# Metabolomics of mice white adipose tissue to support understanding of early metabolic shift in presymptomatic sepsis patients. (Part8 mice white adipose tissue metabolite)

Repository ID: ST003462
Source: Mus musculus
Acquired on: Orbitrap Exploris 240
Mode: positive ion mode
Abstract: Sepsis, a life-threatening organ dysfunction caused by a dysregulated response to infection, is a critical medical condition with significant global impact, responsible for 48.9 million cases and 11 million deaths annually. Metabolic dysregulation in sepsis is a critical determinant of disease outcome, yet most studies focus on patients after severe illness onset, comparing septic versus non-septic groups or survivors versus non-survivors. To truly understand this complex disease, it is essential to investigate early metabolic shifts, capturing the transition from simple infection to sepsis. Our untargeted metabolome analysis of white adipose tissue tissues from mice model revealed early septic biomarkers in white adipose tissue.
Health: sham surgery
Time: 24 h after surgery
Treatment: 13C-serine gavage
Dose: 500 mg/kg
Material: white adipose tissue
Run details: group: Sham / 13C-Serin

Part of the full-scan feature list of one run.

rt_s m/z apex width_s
693 521.828 9.1e4 9
693 565.855 9.0e4 10
693 573.358 8.7e4 59
693 158.962 7.7e4 10
693 624.236 7.3e4 64
693 481.891 6.5e4 25
693 540.447 5.5e4 5
694 470.351 9.9e4 12
694 197.154 8.1e4 39
694 148.097 6.6e4 3
694 143.070 6.0e4 3
694 343.296 5.9e4 11
695 548.452 2.4e5 27
695 747.566 8.0e4 3
695 215.126 6.0e4 6
695 719.702 5.7e4 6
695 115.039 1.4e5 30
695 230.183 7.6e4 13
695 267.231 7.0e4 16
696 253.946 8.2e4 8
696 313.310 7.4e4 9
696 337.932 7.0e4 12
696 244.227 6.1e4 15
696 380.301 5.7e4 5
697 448.336 7.6e4 3
697 328.011 6.0e4 6
697 513.322 8.2e4 21
697 297.242 7.4e4 12
697 187.133 7.2e4 6
697 521.773 5.9e4 12
698 139.075 8.3e4 7
698 246.178 7.8e4 7
698 469.329 7.6e4 35
698 532.711 7.4e4 6
698 103.050 6.9e4 19
698 184.144 6.4e4 7
698 670.232 6.1e4 7
698 496.421 5.7e4 16
698 371.363 3.0e5 5
698 361.222 8.8e4 6
698 300.290 7.8e4 22
698 98.079 6.8e4 5
698 135.102 6.6e4 11
699 438.379 5.6e5 9
699 255.232 4.6e5 7
699 483.408 2.2e5 9
699 277.214 1.3e5 7
699 88.022 6.8e4 29
699 518.813 5.9e4 12
699 318.264 5.9e4 9
699 628.382 5.4e4 7
700 272.258 2.1e5 7
700 339.251 1.1e5 5
700 185.154 7.6e4 29
700 257.248 7.4e4 8
700 365.303 6.4e4 7
700 129.048 5.9e4 11
700 377.326 1.5e5 16
700 237.221 1.2e5 9
701 790.588 1.4e5 9
701 337.235 9.0e4 3
701 125.032 8.8e4 29
701 404.311 7.3e4 3
701 246.243 6.4e4 11
701 355.287 5.2e4 5
702 315.253 4.8e5 6
702 619.527 6.8e4 20
702 233.175 6.8e4 20
702 422.311 6.3e4 7
702 449.360 1.1e5 32
702 85.101 9.0e4 24
702 595.372 8.6e4 20
702 163.075 8.4e4 45
702 197.117 7.4e4 11
702 73.969 7.1e4 9
702 538.539 7.0e4 32
702 148.097 6.3e4 6
702 111.044 6.0e4 5
702 127.075 5.9e4 7
703 393.298 2.6e5 11
703 340.358 1.8e5 24
703 99.080 8.4e4 109
703 237.185 7.9e4 22
703 184.133 7.8e4 30
703 199.126 7.0e4 35
703 67.054 6.7e4 10
704 746.563 2.6e5 7
704 444.405 9.1e4 32
704 143.070 7.8e4 22
704 270.316 1.3e5 6
704 565.855 8.6e4 10
705 702.536 3.6e5 8
705 427.378 2.5e5 40
705 609.380 1.1e5 23
705 315.134 8.3e4 28
705 253.143 7.3e4 42
705 535.335 7.2e4 9
705 187.133 5.7e4 4
705 142.086 5.0e4 7
705 549.507 5.0e4 4
706 554.176 5.3e5 5
706 537.149 1.1e5 5
706 177.956 7.9e4 5
706 241.180 7.7e4 14
706 587.868 7.4e4 9
706 127.112 6.1e4 21
706 658.510 5.1e5 7
706 371.101 3.1e5 5
706 402.358 1.0e5 21
706 192.008 7.2e4 34
706 285.206 5.6e4 5
707 129.055 1.1e5 176
707 528.767 7.7e4 15
707 154.123 7.3e4 39
707 67.054 6.9e4 11
707 287.269 6.5e4 8
707 369.428 5.7e4 5
707 260.194 5.3e4 5
708 311.164 1.1e5 7
708 84.044 7.7e4 32
708 190.988 7.6e4 106
708 97.101 8.2e4 20
708 86.060 7.5e4 62
708 193.159 6.6e4 14
708 514.790 6.5e4 6
708 207.159 5.6e4 8
709 614.484 5.7e5 8
709 774.555 1.2e5 3
709 143.107 7.0e4 13
709 206.988 6.8e4 14
709 309.241 6.6e4 8
709 549.455 6.6e4 5
709 215.126 6.5e4 44
709 245.051 6.0e4 10
710 369.384 2.2e5 7
710 653.406 7.2e4 5
710 579.361 7.0e4 12
711 271.206 9.7e4 14
711 125.032 7.1e4 8
711 119.086 7.0e4 18
711 229.143 6.9e4 11
711 244.227 6.9e4 16
712 521.773 8.4e4 11
712 730.531 1.2e5 9
712 535.335 7.6e4 3
712 233.175 7.3e4 7
712 619.528 6.4e4 26
712 121.954 6.1e4 4
712 470.812 5.5e4 14
713 700.262 8.8e4 26
713 532.710 7.1e4 34
713 135.969 6.5e4 11
713 181.987 6.3e4 23
713 319.284 6.1e4 14
714 687.508 7.3e4 4
714 608.385 6.7e4 3
714 609.881 6.3e4 3
714 347.125 6.3e4 11
714 202.144 5.2e4 5
714 127.075 7.5e4 15
714 518.812 7.1e4 5
714 177.112 5.4e4 5
715 327.078 8.7e4 259
715 337.932 7.5e4 11
715 172.170 7.3e4 18
715 237.185 7.1e4 27
715 160.982 6.0e4 4
715 369.429 5.3e4 3
716 377.229 2.1e5 6
716 84.044 6.3e4 11
716 653.406 6.1e4 3
716 270.279 1.6e5 6
716 348.274 8.7e4 6
716 141.001 5.7e4 11
717 686.505 1.9e5 9
717 595.372 7.3e4 12
717 521.772 6.9e4 5
717 297.242 6.7e4 22
717 431.778 6.5e4 7
717 197.117 5.5e4 8
717 328.012 5.4e4 5
718 115.039 1.2e5 16
718 564.359 8.4e4 88
718 189.112 8.2e4 59
718 303.253 7.1e4 3
718 365.303 6.2e4 5
718 148.977 6.0e4 9
718 215.164 5.9e4 5
718 804.488 5.2e4 5
718 438.379 5.5e5 9
718 483.408 1.9e5 9
718 177.956 6.8e4 39
718 207.174 6.4e4 5
719 200.164 8.4e4 5
719 291.195 7.9e4 59
719 199.133 7.3e4 10
719 125.107 5.7e4 9
720 388.394 2.5e5 7
720 642.479 1.9e5 9
720 521.829 8.5e4 10
